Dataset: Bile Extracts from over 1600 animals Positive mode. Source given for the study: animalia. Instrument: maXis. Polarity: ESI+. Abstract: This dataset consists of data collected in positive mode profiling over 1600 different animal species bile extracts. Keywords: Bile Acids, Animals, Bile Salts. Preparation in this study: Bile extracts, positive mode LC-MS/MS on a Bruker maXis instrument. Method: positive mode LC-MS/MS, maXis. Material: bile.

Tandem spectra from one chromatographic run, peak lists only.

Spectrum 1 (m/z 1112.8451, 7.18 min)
> 784.5690(113)
> 783.5736(480)
> 782.5702(1000)
> 782.4042(51)
> 725.4985(45)
> 724.4890(165)
> 723.4959(365)
> 600.5107(122)
> 600.4571(43)
> 599.4962(132)
> 577.5243(57)
> 184.0692(90)
> 146.9811(283)

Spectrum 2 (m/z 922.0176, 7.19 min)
> 922.0126(1000)
> 789.9888(78)
> 784.5763(54)
> 783.5577(122)
> 782.5764(215)
> 782.5211(121)
> 723.5002(103)
> 723.4473(104)
> 599.4949(108)
> 578.5151(55)
> 324.9997(72)
> 301.1420(103)
> 184.0776(163)
> 146.9831(215)

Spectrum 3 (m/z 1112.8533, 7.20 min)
> 784.5818(131)
> 784.5291(64)
> 784.4424(55)
> 783.5737(617)
> 782.5620(1000)
> 782.4573(80)
> 724.4916(119)
> 723.4872(249)
> 723.3937(65)
> 599.4543(125)
> 577.5349(81)
> 577.4746(55)
> 184.0747(120)
> 146.9806(211)

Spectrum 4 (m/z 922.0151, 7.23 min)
> 922.0142(1000)
> 784.5718(105)
> 783.5821(146)
> 782.5636(267)
> 724.4896(76)
> 724.4454(76)
> 723.4667(104)
> 677.9688(98)
> 599.4969(128)
> 577.5374(71)
> 325.0024(74)
> 301.1521(77)
> 184.0686(199)
> 146.9851(189)

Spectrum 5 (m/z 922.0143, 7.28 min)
> 922.0230(1000)
> 918.5799(69)
> 808.5869(66)
> 789.9792(76)
> 783.5757(194)
> 782.5518(188)
> 724.4761(108)
> 723.4996(82)
> 723.4538(86)
> 599.4962(101)
> 301.1424(88)
> 184.0743(231)
> 146.9811(133)
> 104.0919(69)

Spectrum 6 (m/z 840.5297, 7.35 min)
> 783.5829(203)
> 783.5353(171)
> 782.5601(339)
> 779.6174(113)
> 724.4990(114)
> 723.4934(188)
> 723.3858(107)
> 600.4860(123)
> 599.4805(231)
> 577.5024(90)
> 185.0752(133)
> 184.0727(1000)
> 164.9923(112)
> 146.9805(608)

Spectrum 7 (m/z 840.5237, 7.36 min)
> 838.6513(73)
> 784.5648(98)
> 783.5628(255)
> 782.5638(637)
> 723.4944(314)
> 655.5596(98)
> 600.5127(109)
> 600.4174(69)
> 599.5012(177)
> 578.5273(84)
> 577.5219(111)
> 184.0738(1000)
> 164.9816(127)
> 146.9826(556)

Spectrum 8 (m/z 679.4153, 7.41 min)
> 679.4184(1000)
> 677.2272(32)
> 572.2145(23)
> 291.0324(22)
> 286.1315(22)
> 254.2490(22)
> 227.0833(26)
> 219.1781(27)
> 206.0323(22)
> 200.9564(32)
> 184.0742(219)
> 184.0251(45)
> 173.1400(21)
> 164.1217(25)

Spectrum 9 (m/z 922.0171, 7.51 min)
> 922.0103(1000)
> 784.5443(96)
> 783.5561(156)
> 782.5573(340)
> 725.5039(80)
> 724.4797(146)
> 723.4813(185)
> 600.5152(102)
> 599.5081(154)
> 599.4456(107)
> 578.5212(131)
> 577.5319(111)
> 184.0704(393)
> 146.9808(391)

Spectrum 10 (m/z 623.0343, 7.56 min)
> 623.0331(838)
> 558.0140(333)
> 541.0086(127)
> 540.0073(1000)
> 477.9897(385)
> 475.9970(176)
> 457.9858(92)
> 455.9908(175)
> 415.9717(148)
> 413.9706(161)
> 393.9726(217)
> 331.9550(148)
> 291.9387(81)
> 184.0705(82)

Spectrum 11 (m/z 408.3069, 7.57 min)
> 267.1760(84)
> 266.1732(284)
> 264.2670(182)
> 251.1847(109)
> 250.1769(1000)
> 248.1645(107)
> 206.1523(292)
> 192.1316(144)
> 184.0738(611)
> 178.1209(277)
> 164.1021(153)
> 150.0872(91)
> 136.0742(129)
> 124.9996(81)

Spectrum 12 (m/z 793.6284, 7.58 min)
> 406.2921(104)
> 362.3019(98)
> 266.1721(304)
> 251.1805(141)
> 250.1760(1000)
> 236.1619(403)
> 222.1817(64)
> 221.1742(169)
> 220.1646(71)
> 206.1492(116)
> 192.1361(84)
> 184.0737(176)
> 178.1203(108)
> 164.1049(78)

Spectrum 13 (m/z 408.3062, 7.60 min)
> 265.2728(64)
> 264.2698(206)
> 264.2331(108)
> 251.1657(68)
> 250.1708(313)
> 185.0755(109)
> 185.0575(67)
> 184.0719(1000)
> 178.1201(104)
> 164.1107(82)
> 163.0154(74)
> 150.0911(98)
> 125.0007(189)
> 108.0414(68)

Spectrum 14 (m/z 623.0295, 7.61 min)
> 623.0336(943)
> 558.0157(393)
> 541.0014(112)
> 540.0041(1000)
> 478.9786(91)
> 477.9861(436)
> 475.9863(271)
> 455.9887(266)
> 415.9691(152)
> 413.9752(123)
> 393.9686(300)
> 351.9573(92)
> 331.9549(168)
> 289.9430(110)

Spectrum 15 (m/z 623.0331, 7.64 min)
> 623.0348(988)
> 558.0161(381)
> 541.0046(92)
> 540.0074(1000)
> 477.9865(429)
> 475.9901(184)
> 455.9883(237)
> 415.9662(185)
> 413.9666(179)
> 393.9640(300)
> 351.9610(122)
> 349.9605(104)
> 331.9553(135)
> 289.9438(119)

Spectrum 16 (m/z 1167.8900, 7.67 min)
> 808.5872(45)
> 784.5793(113)
> 783.5711(453)
> 782.5682(1000)
> 724.5017(113)
> 723.4923(243)
> 600.4992(42)
> 599.5020(121)
> 577.5162(43)
> 184.0717(140)
> 146.9821(117)

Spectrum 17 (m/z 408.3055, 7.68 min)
> 266.1747(113)
> 265.2692(115)
> 264.2662(247)
> 251.1826(174)
> 250.1724(1000)
> 248.1587(118)
> 206.1482(295)
> 192.1352(238)
> 184.0730(773)
> 178.1201(445)
> 164.1064(337)
> 150.0891(243)
> 136.0703(136)
> 122.0566(96)

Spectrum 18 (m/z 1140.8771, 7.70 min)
> 784.5745(126)
> 783.5699(467)
> 782.5668(1000)
> 724.4991(106)
> 723.4948(248)
> 599.4977(113)
> 184.0751(41)
> 146.9824(121)

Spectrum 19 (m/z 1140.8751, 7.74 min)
> 784.5708(124)
> 783.5693(479)
> 782.5671(1000)
> 724.4964(132)
> 723.4925(271)
> 600.4998(44)
> 599.5018(112)
> 577.5214(41)
> 146.9815(134)

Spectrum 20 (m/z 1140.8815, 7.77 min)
> 784.5712(118)
> 783.5713(428)
> 782.5676(1000)
> 782.4471(103)
> 724.5012(92)
> 723.4907(214)
> 600.4902(42)
> 599.5000(137)
> 184.0729(93)
> 146.9814(128)

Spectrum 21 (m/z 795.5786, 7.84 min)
> 783.5684(54)
> 782.5647(106)
> 723.5054(51)
> 185.0737(50)
> 184.0728(1000)
> 146.9827(156)

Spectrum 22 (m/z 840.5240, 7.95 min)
> 840.5334(114)
> 783.5726(147)
> 783.5026(103)
> 782.5610(623)
> 778.6183(106)
> 724.4979(113)
> 724.4331(107)
> 723.4910(315)
> 654.6076(114)
> 600.4947(101)
> 599.4900(183)
> 577.4982(87)
> 184.0725(1000)
> 146.9811(581)

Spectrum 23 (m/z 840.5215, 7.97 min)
> 783.5758(193)
> 782.5673(429)
> 782.5014(126)
> 779.6033(91)
> 778.6152(80)
> 724.5024(170)
> 723.4855(290)
> 723.4117(115)
> 654.6001(131)
> 599.4861(233)
> 577.5222(86)
> 204.0870(113)
> 184.0701(1000)
> 146.9827(619)

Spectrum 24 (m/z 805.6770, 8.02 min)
> 750.5150(50)
> 749.5071(124)
> 626.5214(50)
> 625.5140(201)
> 603.5316(105)
> 185.0756(76)
> 184.0724(1000)
> 146.9817(322)

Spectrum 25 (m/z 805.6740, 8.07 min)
> 749.5099(128)
> 626.5169(60)
> 625.5161(184)
> 603.5353(91)
> 185.0756(76)
> 184.0731(1000)
> 146.9816(342)

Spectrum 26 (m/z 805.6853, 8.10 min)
> 750.5050(44)
> 749.5109(105)
> 626.5175(61)
> 625.5119(182)
> 603.5346(82)
> 185.0756(76)
> 184.0727(1000)
> 146.9815(308)

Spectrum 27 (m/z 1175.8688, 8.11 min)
> 833.6457(122)
> 810.5801(124)
> 809.5500(177)
> 808.5773(481)
> 808.4847(90)
> 786.5926(124)
> 784.5740(138)
> 783.5686(451)
> 782.5696(1000)
> 761.5957(120)
> 760.5964(147)
> 760.5579(124)
> 756.5374(102)
> 184.0713(594)

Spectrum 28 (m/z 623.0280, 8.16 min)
> 623.0266(913)
> 558.0090(362)
> 541.0108(146)
> 540.0056(1000)
> 477.9865(363)
> 475.9959(262)
> 457.9771(96)
> 455.9873(295)
> 415.9732(165)
> 413.9801(145)
> 393.9692(202)
> 351.9637(110)
> 331.9418(96)
> 291.9373(96)

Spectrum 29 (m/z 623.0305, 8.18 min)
> 623.0318(826)
> 558.0149(422)
> 540.9968(143)
> 540.0075(1000)
> 477.9876(328)
> 475.9874(263)
> 455.9811(346)
> 415.9701(118)
> 413.9775(171)
> 393.9685(248)
> 352.9477(84)
> 351.9637(131)
> 331.9548(97)
> 309.9540(96)

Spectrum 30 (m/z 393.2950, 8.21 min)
> 393.2939(1000)
> 281.1607(79)
> 267.1919(51)
> 265.2694(70)
> 264.2559(70)
> 185.0780(51)
> 184.0743(225)
> 149.0147(71)
> 125.0007(65)
> 106.9635(48)

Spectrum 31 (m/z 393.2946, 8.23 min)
> 393.2919(526)
> 282.1706(79)
> 281.1696(144)
> 264.2740(146)
> 185.0624(70)
> 184.0744(264)
> 184.0416(52)
> 150.0279(142)
> 149.0232(1000)

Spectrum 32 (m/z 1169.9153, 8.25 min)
> 809.5935(111)
> 808.5728(274)
> 784.5832(164)
> 783.5606(305)
> 782.5732(1000)
> 782.4686(139)
> 782.4099(90)
> 749.4687(84)
> 724.5076(165)
> 723.4961(223)
> 723.4639(192)
> 599.4986(162)
> 184.0727(752)
> 146.9800(170)

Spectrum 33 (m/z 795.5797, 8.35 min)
> 783.5724(68)
> 782.5583(110)
> 749.5032(56)
> 738.5257(42)
> 737.5208(41)
> 724.4893(55)
> 184.0719(1000)
> 146.9804(164)

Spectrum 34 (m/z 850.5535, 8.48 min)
> 794.6078(210)
> 790.5287(141)
> 784.5870(148)
> 783.5616(271)
> 782.5666(821)
> 724.4865(227)
> 723.4990(561)
> 670.6021(269)
> 600.4945(222)
> 599.5028(394)
> 578.5244(198)
> 577.5174(256)
> 184.0735(427)
> 146.9822(1000)

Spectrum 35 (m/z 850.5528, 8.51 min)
> 794.5999(303)
> 792.5892(220)
> 790.5244(211)
> 784.5732(170)
> 783.5702(356)
> 782.5601(692)
> 724.4919(223)
> 723.4902(431)
> 670.5896(245)
> 600.5071(172)
> 599.5010(418)
> 577.5150(282)
> 184.0733(463)
> 146.9822(1000)

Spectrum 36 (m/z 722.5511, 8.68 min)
> 722.5511(1000)
> 581.5397(56)
> 580.5333(109)
> 579.5296(222)
> 578.5210(157)
> 381.9621(32)
> 313.2566(39)
> 240.2271(34)
> 200.9551(32)
> 185.0745(69)
> 184.0773(258)
> 179.0348(32)
> 140.0757(37)
> 109.0981(34)

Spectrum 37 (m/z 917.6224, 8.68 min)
> 790.5386(170)
> 783.5433(241)
> 782.5620(657)
> 724.4955(146)
> 723.4834(185)
> 599.5132(198)
> 527.2965(212)
> 471.2305(208)
> 415.1696(234)
> 260.1708(196)
> 259.1705(1000)
> 259.1377(164)
> 184.0766(135)
> 146.9809(394)

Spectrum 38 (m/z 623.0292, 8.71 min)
> 623.0296(741)
> 558.0190(251)
> 541.0166(84)
> 540.0033(1000)
> 477.9919(485)
> 475.9902(206)
> 455.9859(200)
> 413.9754(95)
> 393.9698(183)
> 353.9602(110)
> 351.9557(101)
> 331.9541(205)
> 311.9475(106)
> 287.9398(125)

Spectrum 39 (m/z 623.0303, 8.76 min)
> 623.0275(1000)
> 558.0056(353)
> 541.0191(141)
> 540.0037(825)
> 477.9932(409)
> 475.9906(332)
> 455.9933(186)
> 415.9649(247)
> 393.9710(232)
> 353.9535(117)
> 331.9560(123)
> 290.0026(112)
> 289.9431(161)
> 269.9387(121)

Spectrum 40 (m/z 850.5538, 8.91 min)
> 794.5920(163)
> 791.5230(172)
> 790.5317(326)
> 783.5734(280)
> 782.5677(597)
> 724.5127(169)
> 723.4830(437)
> 670.5675(138)
> 600.5200(188)
> 600.4767(161)
> 599.5091(367)
> 577.5145(196)
> 184.0744(198)
> 146.9792(1000)

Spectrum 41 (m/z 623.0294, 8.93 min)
> 623.0256(1000)
> 558.0080(341)
> 540.0021(951)
> 539.9114(131)
> 477.9946(286)
> 475.9910(321)
> 455.9815(267)
> 415.9706(225)
> 413.9825(212)
> 393.9728(276)
> 331.9614(157)
> 289.9323(179)
> 226.9502(117)
> 216.9213(202)

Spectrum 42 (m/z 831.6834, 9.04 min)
> 777.5939(45)
> 776.5916(98)
> 774.5845(55)
> 774.5159(50)
> 652.5984(169)
> 650.5992(50)
> 226.9526(74)
> 216.9253(74)
> 184.0715(1000)
> 146.9811(132)

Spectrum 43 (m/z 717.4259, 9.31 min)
> 599.4893(77)
> 498.2769(268)
> 497.2816(1000)
> 497.1550(109)
> 441.2175(97)
> 226.9512(106)
> 218.9161(142)
> 216.9221(220)
> 208.8916(86)
> 200.9557(94)
> 193.1533(146)
> 184.0748(84)
> 158.9609(143)
> 135.0045(75)

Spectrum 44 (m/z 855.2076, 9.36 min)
> 855.2080(1000)
> 796.5884(12)
> 796.5270(12)
> 790.5413(16)
> 790.4864(13)
> 724.4841(12)
> 359.0305(14)
> 357.0659(14)
> 355.0523(15)
> 299.0657(13)
> 270.9776(12)
> 226.9428(23)
> 158.9630(18)
> 146.9820(21)

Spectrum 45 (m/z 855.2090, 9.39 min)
> 855.2086(1000)
> 796.5721(41)
> 791.5464(37)
> 790.5431(36)
> 783.5557(47)
> 737.5168(30)
> 725.5068(30)
> 270.9781(35)
> 244.9779(47)
> 226.9553(57)
> 216.9261(70)
> 200.9551(37)
> 184.0732(37)
> 146.9801(68)

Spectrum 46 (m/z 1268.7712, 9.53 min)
> 1202.7620(100)
> 1202.6782(50)
> 1201.7877(378)
> 1201.5961(58)
> 1200.7799(833)
> 1200.6932(203)
> 1200.5265(42)
> 1199.7865(1000)
> 1199.6443(141)
> 1199.5519(47)

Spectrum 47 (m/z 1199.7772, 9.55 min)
> 1199.7800(1000)
> 1197.7600(52)
> 808.5591(16)
> 736.3012(19)
> 620.2935(17)
> 563.2362(24)
> 362.9279(18)
> 227.9572(21)

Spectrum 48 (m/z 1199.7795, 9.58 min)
> 1199.7706(1000)
> 1197.9077(53)
> 1197.7660(769)
> 868.5759(56)
> 840.4733(43)
> 835.6643(96)
> 782.5428(80)
> 490.8700(48)
> 488.8503(66)
> 362.9026(51)
> 226.9523(107)
> 226.9193(77)
> 216.9217(127)
> 136.0050(48)

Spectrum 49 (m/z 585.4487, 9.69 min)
> 585.4498(1000)
> 529.3540(69)
> 380.9587(39)
> 262.9483(44)
> 244.9827(49)
> 244.9393(40)
> 226.9521(109)
> 216.9234(40)
> 200.9496(49)
> 176.0634(54)
> 158.9600(54)
> 140.9833(54)
> 135.0058(87)
> 107.9707(45)

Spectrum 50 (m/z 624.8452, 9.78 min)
> 623.0318(148)
> 622.0294(1000)
> 558.0240(70)
> 540.0038(176)
> 539.9717(113)
> 489.0565(50)
> 477.9880(98)
> 475.9850(50)
> 352.8876(61)
> 294.9315(54)
> 226.9478(477)
> 218.9208(219)
> 216.9196(304)
> 158.9623(243)

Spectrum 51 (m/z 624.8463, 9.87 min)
> 623.0339(162)
> 622.0295(1000)
> 621.9067(60)
> 558.0121(59)
> 540.0059(115)
> 475.9767(70)
> 415.9829(49)
> 351.9513(50)
> 284.9044(56)
> 226.9511(523)
> 218.9196(134)
> 216.9214(459)
> 158.9624(274)
> 148.9336(48)

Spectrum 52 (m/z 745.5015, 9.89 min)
> 687.4417(198)
> 686.4343(598)
> 686.3235(120)
> 685.4308(1000)
> 685.3046(175)
> 606.5605(89)
> 605.5430(171)
> 472.8996(91)
> 336.9268(115)
> 270.9700(197)
> 226.9498(90)
> 200.9492(256)
> 184.0775(138)
> 134.9989(86)

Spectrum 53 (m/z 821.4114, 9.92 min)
> 687.4405(130)
> 686.4339(445)
> 686.3212(48)
> 685.4350(1000)
> 685.2379(47)
> 226.9551(47)
> 216.9182(74)
> 157.0849(46)

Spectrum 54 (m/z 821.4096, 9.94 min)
> 687.4294(93)
> 686.4322(515)
> 685.4317(1000)
> 420.8822(107)
> 410.8448(63)
> 354.9025(75)
> 352.8969(97)
> 342.8672(56)
> 284.8933(58)
> 226.9491(389)
> 218.9185(146)
> 216.9219(317)
> 216.8962(67)
> 158.9581(124)

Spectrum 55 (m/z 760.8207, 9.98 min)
> 420.8880(91)
> 352.8978(92)
> 226.9511(584)
> 218.9154(53)
> 216.9216(315)
> 200.9547(57)
> 185.0768(78)
> 184.0724(1000)
> 184.0324(45)
> 158.9629(110)
> 101.0684(80)

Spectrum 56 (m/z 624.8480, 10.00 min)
> 623.0233(116)
> 622.0276(1000)
> 621.8954(41)
> 558.0212(60)
> 540.0049(203)
> 415.9675(40)
> 352.8919(47)
> 331.9500(41)
> 226.9476(566)
> 218.9165(112)
> 216.9254(298)
> 200.9527(63)
> 158.9629(270)

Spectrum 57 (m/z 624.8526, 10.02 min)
> 623.0357(153)
> 622.0341(1000)
> 621.9335(75)
> 558.0170(90)
> 540.0060(198)
> 477.9910(102)
> 393.9677(58)
> 354.8832(68)
> 226.9526(524)
> 218.9172(163)
> 216.9221(515)
> 200.9507(79)
> 158.9642(353)
> 158.9386(69)

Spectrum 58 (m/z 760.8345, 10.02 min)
> 362.9271(80)
> 354.8950(76)
> 352.8978(74)
> 352.8782(67)
> 227.9518(81)
> 226.9496(671)
> 218.9192(72)
> 216.9224(373)
> 185.0750(111)
> 184.0742(1000)
> 184.0330(57)
> 158.9699(124)
> 146.9821(62)
> 101.0706(67)

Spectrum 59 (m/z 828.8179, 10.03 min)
> 430.9165(90)
> 422.8840(48)
> 420.8851(98)
> 362.9257(63)
> 354.8882(61)
> 352.8963(152)
> 270.9757(55)
> 264.2696(54)
> 226.9539(1000)
> 218.9215(116)
> 216.9207(308)
> 200.9561(87)
> 158.9642(109)
> 146.9891(78)

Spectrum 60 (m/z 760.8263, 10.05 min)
> 420.8883(87)
> 362.9304(59)
> 354.8907(70)
> 352.8970(156)
> 294.9346(42)
> 226.9512(708)
> 218.9217(103)
> 216.9248(513)
> 184.0728(1000)
> 158.9623(94)

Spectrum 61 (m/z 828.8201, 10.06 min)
> 826.2086(96)
> 825.2598(88)
> 422.8756(90)
> 420.8944(163)
> 362.9170(93)
> 354.8855(141)
> 352.8922(200)
> 227.9514(89)
> 226.9519(1000)
> 226.9031(136)
> 218.9219(173)
> 216.9232(694)
> 184.0779(100)
> 158.9654(172)

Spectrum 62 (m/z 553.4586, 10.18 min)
> 553.4578(334)
> 551.6268(678)
> 550.6282(1000)
> 550.5043(40)
> 298.3389(117)
> 281.0008(51)
> 226.9503(295)
> 216.9233(226)
> 158.9666(208)

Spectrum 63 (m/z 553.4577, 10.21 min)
> 551.6301(690)
> 551.5587(124)
> 550.6298(1000)
> 550.5332(120)
> 550.4897(53)
> 298.3448(119)
> 297.3356(70)
> 226.9485(161)
> 216.9253(192)
> 213.0078(43)
> 158.9629(159)

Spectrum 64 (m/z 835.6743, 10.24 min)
> 835.6644(136)
> 833.6711(106)
> 832.6637(84)
> 777.6075(87)
> 776.6125(79)
> 776.5766(70)
> 652.5995(98)
> 430.9150(148)
> 362.9232(273)
> 226.9501(1000)
> 216.9223(102)
> 200.9595(76)
> 158.9618(267)
> 146.9762(78)

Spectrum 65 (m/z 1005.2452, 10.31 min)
> 1005.2512(927)
> 1003.2465(1000)
> 1003.0182(58)
> 226.9541(167)
> 216.9272(41)

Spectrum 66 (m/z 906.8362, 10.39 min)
> 776.5889(75)
> 652.6142(47)
> 566.8948(107)
> 498.8862(110)
> 430.9073(306)
> 363.9156(52)
> 362.9197(336)
> 336.9319(44)
> 294.9311(152)
> 227.9529(47)
> 226.9494(1000)
> 216.9134(48)
> 158.9641(160)
> 146.9806(77)

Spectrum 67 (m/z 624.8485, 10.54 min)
> 623.0394(244)
> 622.0308(1000)
> 621.9018(117)
> 539.9960(202)
> 475.9961(84)
> 457.9899(87)
> 393.9667(79)
> 331.9583(81)
> 283.2576(141)
> 226.9519(979)
> 218.9077(98)
> 216.9217(601)
> 200.9451(130)
> 158.9618(467)

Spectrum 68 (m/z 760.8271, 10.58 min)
> 420.8813(146)
> 362.9206(65)
> 354.8878(81)
> 352.8978(144)
> 284.9112(59)
> 270.9809(54)
> 226.9510(1000)
> 226.8792(55)
> 218.9122(168)
> 216.9229(486)
> 185.0710(66)
> 184.0736(758)
> 184.0386(125)
> 158.9610(269)

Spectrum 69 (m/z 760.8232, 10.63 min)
> 430.9203(62)
> 420.8852(79)
> 362.9128(124)
> 354.8965(97)
> 352.8954(226)
> 294.9399(139)
> 270.9795(144)
> 226.9500(1000)
> 226.8816(59)
> 218.9169(161)
> 216.9245(585)
> 200.9487(54)
> 184.0699(756)
> 158.9643(274)

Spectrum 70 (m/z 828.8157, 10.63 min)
> 420.8867(186)
> 362.9310(133)
> 362.9019(89)
> 352.8868(467)
> 352.8516(95)
> 294.9352(177)
> 270.9729(185)
> 227.9552(135)
> 226.9492(1000)
> 218.9118(169)
> 216.9213(684)
> 176.0600(90)
> 158.9630(199)
> 135.0037(147)

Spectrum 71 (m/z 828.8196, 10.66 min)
> 488.8651(72)
> 430.9106(68)
> 420.8898(96)
> 420.8599(73)
> 354.8754(68)
> 352.8932(190)
> 284.9234(63)
> 270.9699(59)
> 227.9547(73)
> 226.9511(1000)
> 226.9098(98)
> 218.9189(107)
> 216.9224(250)
> 158.9630(201)

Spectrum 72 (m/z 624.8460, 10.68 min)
> 623.0324(144)
> 622.0344(1000)
> 621.8738(84)
> 541.0069(67)
> 540.0148(91)
> 539.9479(88)
> 456.0040(73)
> 292.9121(55)
> 226.9532(549)
> 218.9109(123)
> 217.9312(58)
> 216.9239(706)
> 200.9466(61)
> 158.9617(349)

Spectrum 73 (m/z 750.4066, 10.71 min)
> 712.3790(155)
> 711.3876(491)
> 711.2670(71)
> 710.3826(460)
> 710.2650(62)
> 709.3731(1000)
> 709.1698(52)
> 694.3502(49)
> 270.9722(220)
> 226.9505(267)
> 216.9224(119)
> 134.9994(65)

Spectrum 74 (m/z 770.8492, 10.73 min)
> 362.9218(152)
> 294.9341(87)
> 226.9500(1000)
> 184.0733(45)
> 158.9620(142)

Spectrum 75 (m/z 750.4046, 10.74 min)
> 713.3912(62)
> 712.3943(143)
> 712.3665(113)
> 711.3852(545)
> 711.3043(147)
> 710.3851(509)
> 709.3806(1000)
> 693.3387(52)
> 270.9829(150)
> 226.9513(169)
> 218.9189(58)
> 216.9205(64)
> 158.9639(55)
> 135.0005(56)

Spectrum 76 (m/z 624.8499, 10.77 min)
> 623.0502(159)
> 622.0323(1000)
> 540.0153(188)
> 539.9590(62)
> 353.9484(92)
> 265.2767(67)
> 226.9499(479)
> 218.9230(149)
> 216.9211(330)
> 200.9480(73)
> 176.0582(69)
> 158.9648(323)
> 158.9369(91)
> 135.0007(63)

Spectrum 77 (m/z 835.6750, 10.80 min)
> 777.6006(45)
> 776.5955(52)
> 652.5828(73)
> 430.9087(208)
> 362.9211(228)
> 294.9356(77)
> 227.9491(71)
> 226.9508(1000)
> 158.9658(100)

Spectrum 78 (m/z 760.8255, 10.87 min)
> 362.9295(203)
> 354.8938(161)
> 352.9027(102)
> 226.9517(852)
> 226.8925(74)
> 218.9216(196)
> 216.9226(383)
> 200.9457(155)
> 186.0767(107)
> 185.0819(117)
> 184.0713(1000)
> 184.0380(78)
> 158.9620(309)
> 134.9992(139)

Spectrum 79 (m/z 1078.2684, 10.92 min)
> 1078.2731(1000)
> 1076.2433(63)
> 702.8645(64)
> 498.9007(69)
> 430.9146(121)
> 362.9300(149)
> 362.9015(73)
> 358.9782(63)
> 356.0752(78)
> 355.0604(186)
> 294.9239(79)
> 270.9745(185)
> 226.9483(305)
> 158.9662(242)

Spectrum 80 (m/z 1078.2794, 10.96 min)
> 1078.2693(1000)
> 448.1075(70)
> 430.9067(67)
> 374.1031(74)
> 373.0736(109)
> 362.9205(122)
> 356.0519(102)
> 355.0670(159)
> 270.9806(84)
> 244.9727(59)
> 226.9531(426)
> 224.0578(70)
> 158.9659(76)
> 134.0176(55)

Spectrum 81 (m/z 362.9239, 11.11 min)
> 361.2511(60)
> 361.1514(50)
> 360.3533(70)
> 360.3177(48)
> 226.9504(319)
> 162.0543(68)
> 161.0167(60)
> 159.9731(105)
> 158.9639(1000)

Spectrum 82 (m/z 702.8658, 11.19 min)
> 362.9281(125)
> 294.9406(41)
> 227.9554(43)
> 226.9502(1000)
> 158.9641(287)

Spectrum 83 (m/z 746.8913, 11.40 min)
> 474.9394(81)
> 406.9571(172)
> 404.9170(92)
> 336.9148(200)
> 336.8773(82)
> 270.9740(1000)
> 268.9695(144)
> 226.9473(525)
> 203.0639(89)
> 200.9492(427)
> 184.0760(166)
> 158.9655(269)
> 135.0001(451)
> 132.9811(90)

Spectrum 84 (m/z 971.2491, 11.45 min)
> 835.6655(57)
> 566.8906(98)
> 566.8475(97)
> 498.8996(156)
> 482.0123(57)
> 430.9133(420)
> 363.9315(49)
> 362.9206(387)
> 294.9444(233)
> 270.9779(144)
> 226.9500(1000)
> 226.8557(49)
> 158.9612(113)
> 135.0018(61)

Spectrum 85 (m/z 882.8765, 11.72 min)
> 543.9212(96)
> 474.9451(178)
> 430.9219(122)
> 406.9490(144)
> 362.9251(194)
> 338.9498(100)
> 336.9279(113)
> 312.0428(89)
> 271.9815(141)
> 270.9807(1000)
> 226.9520(563)
> 200.9510(149)
> 158.9657(102)
> 135.0083(86)

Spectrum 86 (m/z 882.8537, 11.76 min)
> 474.9119(175)
> 430.9145(137)
> 406.9562(211)
> 362.9280(109)
> 362.8793(80)
> 336.9276(83)
> 294.9324(139)
> 270.9766(1000)
> 226.9531(702)
> 204.0632(72)
> 202.9936(80)
> 200.9515(144)
> 158.9623(151)
> 135.0016(100)

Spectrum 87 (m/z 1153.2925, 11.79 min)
> 1153.2858(1000)
> 1151.2878(750)
> 1151.1884(302)
> 678.9131(106)
> 678.8705(76)
> 474.9369(178)
> 406.9471(146)
> 362.9215(129)
> 355.0658(72)
> 270.9727(248)
> 241.0906(93)
> 226.9491(312)
> 158.9627(150)
> 135.0057(82)

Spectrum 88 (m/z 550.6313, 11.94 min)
> 550.6293(1000)
> 298.3417(65)
> 282.0143(56)
> 280.9839(59)
> 227.0775(58)
> 213.0084(131)
> 158.9641(64)
> 135.0037(86)

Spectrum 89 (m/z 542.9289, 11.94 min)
> 540.5402(96)
> 323.1856(51)
> 311.2953(131)
> 270.9706(184)
> 265.1787(50)
> 213.0224(49)
> 202.9871(98)
> 200.9560(245)
> 189.0497(71)
> 158.9659(86)
> 135.0034(1000)
> 134.9739(83)
> 134.0171(77)

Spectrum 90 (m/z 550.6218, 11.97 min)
> 550.6268(1000)
> 298.3430(68)
> 281.0013(114)
> 278.9996(59)
> 249.1499(55)
> 213.0141(69)
> 209.9936(73)
> 158.9748(91)

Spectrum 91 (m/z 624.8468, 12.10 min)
> 623.0286(391)
> 622.0302(1000)
> 621.8978(72)
> 558.0269(63)
> 540.0060(193)
> 477.9842(140)
> 413.9717(79)
> 351.9652(63)
> 226.9519(514)
> 226.9131(76)
> 218.9190(157)
> 216.9221(510)
> 158.9638(385)
> 125.9849(73)
